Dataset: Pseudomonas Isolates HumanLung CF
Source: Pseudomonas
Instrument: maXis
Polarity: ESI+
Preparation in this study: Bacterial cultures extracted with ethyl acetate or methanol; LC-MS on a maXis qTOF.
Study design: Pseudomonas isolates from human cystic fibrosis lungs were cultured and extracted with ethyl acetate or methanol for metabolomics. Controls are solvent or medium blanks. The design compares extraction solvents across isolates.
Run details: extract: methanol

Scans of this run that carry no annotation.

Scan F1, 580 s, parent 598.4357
mz,intensity
596.9158,21
596.3907,73
596.3416,21
596.3049,17
595.9138,36
595.3792,100
595.1589,16
593.7327,18
588.4168,25
587.9083,36
587.4083,21
567.3542,18
566.8615,19
561.3516,18
495.2227,17
485.3196,18
464.9034,18
453.2914,22
430.8670,18
402.3073,19
400.4021,16
334.1915,18
314.2468,21
311.2876,17
283.2591,17
278.0363,18
270.9756,20
259.0412,18
254.1555,20
226.9513,42
166.0863,24
133.0853,16
95.0871,21
90.9768,18

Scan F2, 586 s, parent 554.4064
mz,intensity
552.8179,23
552.6064,19
552.5079,31
552.3578,29
551.9279,30
551.8900,40
551.5938,28
551.3496,100
543.7854,18
543.3856,21
539.2990,23
529.4888,19
528.1116,20
485.3630,20
429.1462,22
417.7484,18
417.2362,18
417.1346,19
371.1457,20
363.9216,19
356.1975,19
306.8836,17
303.1690,24
281.1399,25
275.1441,22
254.1425,23
232.1250,25
226.9525,25
205.1035,18
158.9618,21
158.0951,26
135.0031,19

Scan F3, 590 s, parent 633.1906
mz,intensity
631.2875,29
630.4275,29
626.7567,30
617.4276,28
580.3741,35
578.2910,33
574.4316,27
554.3912,35
498.8996,26
492.4232,29
478.1964,26
439.8704,35
431.9176,31
431.0893,29
430.9117,100
385.1425,29
362.9338,45
359.0341,28
356.0695,30
353.3492,29
329.2375,44
301.2216,34
294.9355,27
281.0429,27
265.0666,27
255.9376,31
227.9515,31
226.9530,55
225.0649,36
223.0577,27
209.0255,28
177.1144,36
158.9630,74
133.0934,37
118.9910,32
97.0996,34

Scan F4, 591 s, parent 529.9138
mz,intensity
527.6587,29
527.3906,100
527.1812,34
521.3744,33
518.8750,31
488.9591,29
488.5193,40
475.3118,27
424.3167,34
395.7337,36
393.2122,36
389.3907,34
358.2730,27
336.2564,42
333.1798,32
308.7194,49
295.2090,28
261.1263,29
256.9667,30
254.1392,37
226.9523,28
220.0961,32
189.1014,29
188.0986,36
177.1118,36

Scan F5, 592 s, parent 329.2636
mz,intensity
327.2512,31
327.1701,45
326.3792,32
326.1654,31
324.9341,38
324.2208,28
304.2951,29
300.9351,28
289.1512,26
288.0876,30
286.3241,27
286.2818,100
285.2798,86
281.2398,25
278.2184,28
270.1276,31
268.2711,29
267.2647,32
261.0299,36
240.2703,28
240.0113,36
239.1275,35
238.8415,28
231.0530,32
194.2079,38
184.8899,26
174.9894,30
166.1861,40
137.1335,35
135.1163,26
110.1046,35
109.1006,32
103.0764,33

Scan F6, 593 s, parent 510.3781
mz,intensity
508.5439,100
508.3287,29
507.8568,18
507.8016,27
507.6209,7
507.3280,23
500.8614,7
500.3584,7
499.8506,16
499.3536,7
479.9345,7
458.6699,9
457.3201,8
431.9950,7
377.9148,7
376.9330,8
374.2032,7
373.7132,7
373.2180,10
363.8383,7
356.1827,7
353.7537,7
336.2605,9
327.2266,9
321.1190,7
309.9901,7
292.1613,7
284.2862,8
256.2627,9
253.2902,9
241.1874,8
232.1299,10
218.9615,7
210.1150,9
188.1016,12
166.0863,8

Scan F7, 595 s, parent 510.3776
mz,intensity
508.8675,8
508.8160,6
508.6161,7
508.5453,100
508.3396,24
508.0151,8
507.8001,7
507.3267,28
499.3438,12
479.1673,6
469.3192,6
466.0148,6
416.9151,8
381.3345,6
381.1976,7
374.9076,9
374.7150,8
374.2106,9
373.2029,8
371.8320,6
357.1067,7
348.8571,7
345.3321,6
335.2504,7
311.9581,7
308.8839,6
301.1769,8
297.3187,6
285.3051,7
284.2944,6
265.9648,7
257.2667,8
254.1425,9
252.9165,9
246.1033,6
144.0761,11

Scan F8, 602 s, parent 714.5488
mz,intensity
712.4904,19
712.4260,13
711.4253,14
643.9283,9
602.1979,8
578.6075,8
578.5208,36
577.5203,100
577.2432,9
576.5128,12
575.5773,9
575.5020,26
563.5172,11
551.5270,8
466.8573,8
463.2404,9
455.3395,12
428.0343,12
415.2116,8
379.9210,8
374.0185,12
326.9923,9
312.2711,9
311.2591,10
282.2750,14
280.2567,8
265.2569,8
247.2395,10
237.2223,11
219.2059,15
150.1352,10
137.1290,18
135.1326,12
114.0964,9
111.0755,8
95.0905,10

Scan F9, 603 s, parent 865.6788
mz,intensity
863.7092,57
862.6742,49
862.5577,37
861.5168,48
858.0001,40
826.6870,46
808.5054,56
797.5114,47
796.5062,37
793.5016,44
668.8636,38
566.9043,39
549.4841,41
521.5305,39
490.8535,36
469.2766,39
466.2153,43
435.3636,41
421.2287,43
406.9493,38
362.9319,63
309.9761,41
306.0027,41
288.9125,42
273.9476,40
270.9756,38
265.9602,37
260.9499,42
251.1984,38
242.9202,41
230.0021,50
226.9519,100
214.0871,38
197.9693,39
159.9669,42
158.9670,44

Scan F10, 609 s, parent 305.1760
mz,intensity
303.1796,63
303.1394,53
303.1027,100
278.0627,71
265.0605,57
262.0760,62
242.9395,53
235.1358,57
230.0141,52
192.0842,39
149.0208,47

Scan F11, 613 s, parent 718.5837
mz,intensity
716.5289,11
715.5461,8
715.5015,6
715.4094,5
705.5684,5
672.6770,5
667.8707,6
647.5538,5
634.8681,5
580.5417,10
579.5330,15
578.5217,48
577.5174,100
576.5032,23
575.5027,52
553.5468,6
549.4844,6
548.4702,7
547.4701,10
513.9750,5
485.1927,6
480.3141,7
454.3035,8
362.9234,7
340.2833,5
308.2988,9
282.2782,13
265.9684,6
257.1107,6
237.2212,7
226.9477,12
200.9495,6
188.1318,7
175.1319,5
135.1180,10
125.1368,5

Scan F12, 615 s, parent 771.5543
mz,intensity
769.4864,47
768.4989,15
768.4129,13
576.1884,13
566.8835,13
564.9254,12
539.2068,16
533.3002,13
523.4585,12
521.7484,15
498.9042,17
459.2921,14
459.2068,12
445.3038,13
437.2086,13
430.9136,31
413.2510,15
396.8744,15
362.9319,18
329.2126,12
231.7402,16
228.9561,13
226.9521,44
217.9910,13
216.9201,19
199.9758,13
198.0112,16
197.0046,14
195.0436,13
195.0020,100
176.9920,13
158.9628,35
124.9520,14
111.1195,13
97.1037,14
60.8905,13

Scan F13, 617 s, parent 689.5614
mz,intensity
687.7861,44
687.3950,68
687.3583,37
687.1393,46
685.6366,44
645.8425,42
624.3882,36
618.5208,42
575.7056,41
573.1021,41
554.8926,41
552.5250,41
551.5032,100
549.5580,46
549.4927,77
548.7188,44
547.4612,39
546.5120,43
544.3792,44
529.5435,42
420.8784,74
377.8371,56
360.9065,46
354.8993,40
349.2473,44
308.8279,40
306.8925,42
304.9104,39
293.1889,61
282.2684,39
270.9831,44
257.9149,42
251.1224,38
216.9228,40
161.1339,35
109.1027,45

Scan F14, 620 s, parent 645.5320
mz,intensity
643.5295,50
643.4346,100
642.5154,52
642.4801,46
605.8359,55
582.4233,43
581.9481,42
573.2742,51
534.3852,58
513.3974,41
512.8566,55
509.9770,46
507.4313,54
507.1907,40
498.9041,40
477.0882,42
459.2794,43
430.9122,40
427.0922,51
375.9507,50
362.9319,58
343.9473,40
343.1507,39
302.8679,41
294.9326,40
255.9856,49
247.8231,66
244.0291,43
242.9301,41
238.9151,50
231.0744,41
226.9572,40
203.1621,51
181.1944,43
137.1034,60
109.1028,48

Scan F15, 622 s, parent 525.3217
mz,intensity
523.5894,67
523.3165,58
523.2766,47
522.5883,100
505.2882,45
491.4927,49
483.8084,81
481.3216,47
455.2801,55
440.2091,51
393.0470,69
362.9319,58
351.1875,50
333.1048,46
325.0564,47
320.1785,63
303.1450,55
252.8743,96
213.0984,56
158.9745,67
128.9534,72

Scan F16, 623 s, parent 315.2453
mz,intensity
313.2103,100
295.0659,20
288.9971,21
283.1687,19
282.0215,19
277.8604,21
248.9300,18
247.0939,30
244.9811,23
226.8118,23
195.1687,20
182.8936,25
156.9316,25
147.0648,22
110.1486,20
109.9816,19
83.8828,21

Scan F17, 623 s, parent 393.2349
mz,intensity
391.2092,66
387.3759,65
362.6818,66
327.2231,54
309.1010,53
305.1575,75
292.6853,59
275.2565,62
216.9231,51
206.0622,56
151.9569,100

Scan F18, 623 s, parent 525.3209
mz,intensity
523.6058,65
523.4023,100
523.3096,42
522.6017,30
522.5624,49
518.3140,42
481.5094,36
468.9576,45
461.0635,38
460.4143,38
455.7600,41
422.2338,40
419.2384,57
410.3120,40
388.8575,37
372.8075,40
346.8833,41
341.1855,36
320.8623,44
304.1366,51
270.3176,41
270.2784,42
247.2284,42
241.2493,41
239.9685,38
227.1955,43
199.0934,37
198.0813,45
184.8874,46
129.9890,42

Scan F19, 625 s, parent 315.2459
mz,intensity
313.3613,28
313.2097,100
313.1674,41
304.0812,31
293.7790,30
281.2903,38
274.0630,41
263.2272,47
257.1937,46
249.9123,38
246.9533,41
236.2507,33
218.9940,36
217.0961,33
168.8620,31
167.0262,39
163.2118,34
146.0725,34

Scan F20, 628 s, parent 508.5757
mz,intensity
506.5265,31
505.5067,48
471.8019,34
459.2599,36
443.3670,31
441.3083,32
411.2561,32
385.3858,39
381.1635,37
369.4313,43
355.2226,35
326.2525,36
287.2211,41
285.2908,32
284.2926,100
270.3246,39
265.9604,31
259.1151,39
257.2641,37
256.2603,71
243.1290,42
242.2735,39
228.1294,38
226.9530,60
193.1259,32
186.8896,33
169.9082,45
135.0242,43

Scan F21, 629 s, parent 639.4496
mz,intensity
637.4869,30
637.4068,32
637.3497,39
637.0316,39
636.9010,62
635.8771,41
606.9150,39
594.3400,48
591.3607,32
591.2957,36
581.3592,41
569.4471,48
569.3107,100
553.8639,40
553.2834,33
551.3804,50
500.9827,37
490.0613,39
469.3120,41
463.0445,42
435.0407,48
432.1076,34
406.9586,39
375.2105,28
367.0682,40
362.9309,26
301.2123,35
283.2664,50
273.1255,44
272.3008,46
242.9338,40
231.0931,35
226.9531,42
185.1611,39
161.1471,47

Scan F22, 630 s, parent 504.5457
mz,intensity
502.7968,51
502.6050,48
501.5306,49
501.2678,47
487.2729,54
486.3510,63
463.3185,52
437.2259,54
434.5180,47
433.2374,49
430.7604,51
421.2296,48
395.3192,68
390.6533,62
382.2989,57
381.3036,100
370.0743,74
366.9615,46
365.1154,46
355.1966,43
326.3403,63
320.8631,58
291.1697,57
284.3053,57
270.9793,47
259.2370,60
256.2630,47
254.1432,51
226.9441,48
215.0493,75
199.7850,48
165.0882,46
162.0323,49
156.0782,56
107.0821,51
103.8701,57

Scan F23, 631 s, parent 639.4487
mz,intensity
637.4741,28
637.4022,32
626.4047,56
617.9186,64
585.6648,36
571.3176,39
570.3157,65
569.3239,100
514.8868,48
514.2324,39
498.9136,38
431.9128,43
419.0718,41
375.8103,42
362.9285,44
334.9124,43
296.0068,45
283.2593,39
276.9362,36
271.1232,36
255.2352,42
240.2246,41
227.9581,48
226.9471,49
224.1233,45
203.0574,45
200.1196,55
163.0543,42
162.9426,40
129.9881,44

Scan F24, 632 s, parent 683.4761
mz,intensity
681.5715,62
680.5901,53
680.5071,51
679.4654,94
660.6462,68
657.2142,52
648.4706,56
620.5176,57
616.3022,70
615.4135,51
613.3483,56
596.3538,59
554.3643,54
544.0646,52
527.3262,56
478.7501,49
469.2380,65
430.9060,49
414.8835,52
410.9210,48
386.1788,51
365.2898,56
364.0777,49
362.9132,62
342.1014,47
270.9826,59
264.1384,70
258.2030,59
257.0565,59
256.9641,66
237.9265,51
226.9528,100
217.1255,59
158.9646,48
157.1187,57
135.0033,51

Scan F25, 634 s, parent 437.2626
mz,intensity
435.2293,71
434.2581,100
404.2173,95
400.2869,90
392.9409,69
392.1604,74
329.1841,95
327.9831,74
323.0653,64
317.2910,72
315.1576,83
313.0278,88
303.1175,100
301.2188,83
221.2641,79
184.8861,67
167.0314,91
96.9901,60

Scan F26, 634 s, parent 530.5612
mz,intensity
528.7527,64
528.2633,76
527.5319,93
527.3333,73
527.2966,78
486.3307,78
485.3505,73
479.5776,71
474.3678,100
464.2906,78
442.8683,64
433.3156,65
430.9121,44
405.6827,91
393.2091,69
386.4213,64
364.1613,85
363.1748,85
358.3905,69
347.1282,75
318.0818,87
292.9238,67
271.0543,85
258.9068,73
239.9656,84
229.0648,84
226.9508,96
197.9750,91
189.0854,76
147.0842,93

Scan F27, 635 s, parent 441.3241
mz,intensity
439.3359,51
439.3022,23
439.2441,37
439.1457,33
438.2383,100
425.8928,28
407.3796,29
406.2319,45
402.3315,27
398.2077,27
397.2198,24
382.9950,26
372.1857,36
371.1616,27
362.8147,36
359.1443,25
357.6715,36
347.3618,25
345.1516,29
316.1615,24
306.9015,28
278.0696,27
275.1123,29
266.9623,25
265.9912,31
263.1563,29
261.8991,36
226.9500,30
220.1173,26
151.9669,30
127.1434,30
123.0910,26
45.0674,25

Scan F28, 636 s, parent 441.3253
mz,intensity
439.7841,73
439.6838,84
439.5104,63
439.2712,69
439.2309,64
439.1875,76
438.7914,92
438.7623,73
438.2320,100
424.1907,58
406.2149,93
381.2994,60
374.0343,68
371.2307,76
370.8474,58
354.1808,84
351.6989,73
347.6919,74
341.1781,66
340.6789,82
315.1824,56
315.1153,82
313.0878,63
310.9931,73
307.0863,68
273.0605,89
259.1246,74
232.1345,76
226.9459,69
225.1252,58
224.8775,58
188.0991,81
184.8795,73
177.1149,68
170.9653,66
161.0787,64

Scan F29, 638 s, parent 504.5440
mz,intensity
502.5374,30
502.3947,28
501.3797,66
495.2937,28
489.3166,30
468.8072,28
459.2798,38
457.2737,34
449.9008,36
449.2427,40
447.4481,32
445.0566,28
437.2371,100
411.2692,32
408.3720,35
403.1620,33
374.8966,34
364.9590,40
340.3520,30
320.8626,94
308.9718,31
302.9651,37
301.1359,32
298.3699,37
298.3115,29
284.2963,33
279.7010,31
256.2638,41
240.2615,36
226.9528,28
167.1059,42
158.9671,37
119.8829,37
71.0375,45

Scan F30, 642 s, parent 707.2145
mz,intensity
705.4719,56
705.3645,56
704.7759,38
664.4512,40
644.5146,53
643.3433,70
626.8527,38
603.4294,38
565.4841,40
549.5638,42
529.0226,44
516.7256,45
500.9153,44
495.2760,44
447.9069,59
441.3121,41
431.0944,41
430.9122,58
422.3036,42
405.9071,37
381.0778,37
373.1075,44
373.0805,44
369.0908,37
364.9400,37
355.0686,64
342.0205,37
341.0094,39
309.2516,39
288.1996,40
273.1909,54
227.9611,44
227.2076,37
226.9494,100
135.0060,49
92.0636,38
